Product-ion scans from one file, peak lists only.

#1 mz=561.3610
S, >30%: 100.041 102.094 138.092 | M, 5-30%: 85.026 93.070 101.029 110.081 112.052 116.033 119.122 120.080 128.040 130.063 137.109 142.064 144.102 145.108 148.079 156.098 161.125 165.101 168.098 169.069 183.114 184.094 185.096 201.120 202.155 202.939 232.964 234.969 251.918 269.919 | W, <5%: 120.902 150.083 184.915
